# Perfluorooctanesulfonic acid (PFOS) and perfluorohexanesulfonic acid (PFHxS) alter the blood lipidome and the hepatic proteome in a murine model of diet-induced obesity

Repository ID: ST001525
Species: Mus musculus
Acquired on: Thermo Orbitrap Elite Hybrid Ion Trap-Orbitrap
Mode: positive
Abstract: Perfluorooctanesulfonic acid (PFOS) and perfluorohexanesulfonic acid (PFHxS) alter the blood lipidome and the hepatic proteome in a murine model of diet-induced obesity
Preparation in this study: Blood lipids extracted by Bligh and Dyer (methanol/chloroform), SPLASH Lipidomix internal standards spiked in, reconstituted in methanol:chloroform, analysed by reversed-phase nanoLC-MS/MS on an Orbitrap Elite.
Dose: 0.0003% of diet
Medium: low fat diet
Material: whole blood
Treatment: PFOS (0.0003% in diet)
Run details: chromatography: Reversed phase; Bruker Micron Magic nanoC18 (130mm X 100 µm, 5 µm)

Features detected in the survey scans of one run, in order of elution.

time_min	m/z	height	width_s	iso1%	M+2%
42.19	402.988	2.4e3	36	-	-
42.19	354.651	2.3e3	53	-	-
42.19	785.145	1.9e3	31	-	-
42.19	537.534	1.8e3	48	-	-
42.19	762.591	1.6e3	28	-	-
42.19	641.069	1.6e3	79	-	-
42.19	1300.319	1.5e3	33	104	-
42.19	553.016	1.5e3	74	-	-
42.19	383.243	1.4e3	67	-	-
42.19	787.108	1.4e3	60	-	-
42.19	354.547	1.4e3	52	-	-
42.19	1224.343	1.4e3	31	-	-
42.19	577.089	1.4e3	69	-	-
42.19	531.101	1.3e3	39	-	-
42.19	385.236	1.3e3	25	-	-
42.19	571.194	1.3e3	43	-	-
42.19	385.117	1.1e3	40	-	-
42.26	667.175	1.6e4	34	51	-
42.26	579.104	1.6e4	46	-	-
42.26	651.143	1.3e4	44	-	-
42.26	485.112	9.7e3	20	38	18
42.26	1152.281	9.1e3	24	78	48
42.26	506.086	8.3e3	46	-	-
42.26	781.186	7.6e3	31	75	47
42.26	929.224	7.4e3	24	82	63
42.26	469.117	7.1e3	20	-	-
42.26	409.115	5.7e3	24	-	-
42.26	1077.261	5.4e3	31	88	-
42.26	1004.243	5.3e3	36	69	-
42.26	653.142	5.2e3	44	-	-
42.26	1003.243	5.1e3	35	-	-
42.26	711.111	4.5e3	46	-	-
42.26	529.137	4.4e3	20	-	-
42.26	378.222	4.1e3	20	-	-
42.26	619.097	3.8e3	28	-	-
42.26	355.435	3.6e3	48	-	-
42.26	679.154	3.5e3	39	63	-
42.26	545.114	3.5e3	20	-	-
42.26	726.162	3.3e3	46	-	-
42.26	564.125	3.2e3	34	-	-
42.26	354.736	3.0e3	39	-	-
42.26	545.079	3.0e3	28	-	-
42.26	370.122	2.7e3	70	-	-
42.26	355.450	2.6e3	46	-	-
42.26	354.568	2.5e3	30	-	-
42.26	581.121	2.1e3	39	-	-
42.26	582.103	2.0e3	50	-	-
42.26	693.115	1.9e3	33	-	-
42.26	984.255	1.9e3	35	-	-
42.26	1170.277	1.8e3	55	-	-
42.26	1229.298	1.8e3	28	-	-
42.26	1172.256	1.6e3	36	-	-
42.26	367.336	1.5e3	77	-	-
42.33	354.752	2.3e3	53	-	-
42.41	355.461	2.4e3	96	-	-
42.41	354.746	2.0e3	22	-	-
42.41	354.713	1.8e3	17	-	-
42.41	354.529	1.5e3	18	-	-
42.46	370.241	5.1e3	25	-	-
42.46	537.226	4.1e3	16	-	-
42.46	354.797	2.3e3	76	-	-
42.46	647.433	1.6e3	13	-	-
42.46	355.804	1.4e3	20	-	-
42.46	691.459	1.2e3	15	-	-
42.51	385.177	3.0e3	44	-	-
42.51	354.601	1.6e3	35	-	-
42.51	355.674	9.6e2	12	-	-
42.57	355.368	1.5e3	27	-	-
42.57	515.355	1.3e3	16	-	-
42.60	354.803	2.3e3	9	-	-
42.63	354.775	2.5e3	69	-	-
42.63	354.756	2.1e3	30	-	-
42.63	355.570	1.9e3	44	-	-
42.63	355.578	1.7e3	10	-	-
42.63	354.571	1.4e3	17	-	-
42.66	375.095	2.3e4	24	-	-
42.66	359.069	1.6e4	20	-	-
42.66	354.194	8.9e3	13	-	-
42.66	375.102	5.5e3	24	-	-
42.66	354.614	3.3e3	9	-	-
42.66	355.405	2.5e3	22	-	-
42.66	355.499	2.4e3	94	-	-
42.66	354.639	2.2e3	64	-	-
42.66	355.392	2.1e3	112	-	-
42.66	355.363	2.0e3	18	-	-
42.66	370.164	1.5e3	13	-	-
42.66	354.582	1.5e3	38	-	-
42.68	355.531	4.2e3	27	-	-
42.68	383.101	3.8e3	95	-	-
42.68	354.606	3.7e3	18	-	-
42.68	508.101	3.5e3	26	-	-
42.68	355.507	3.0e3	66	-	-
42.68	354.631	2.9e3	61	-	-
42.68	354.814	2.8e3	65	-	-
42.68	354.681	2.8e3	43	-	-
42.68	355.416	2.8e3	15	-	-
42.68	355.527	2.5e3	70	-	-
42.68	354.621	2.3e3	19	-	-
42.68	355.374	2.3e3	9	-	-
42.68	354.787	2.0e3	76	-	-
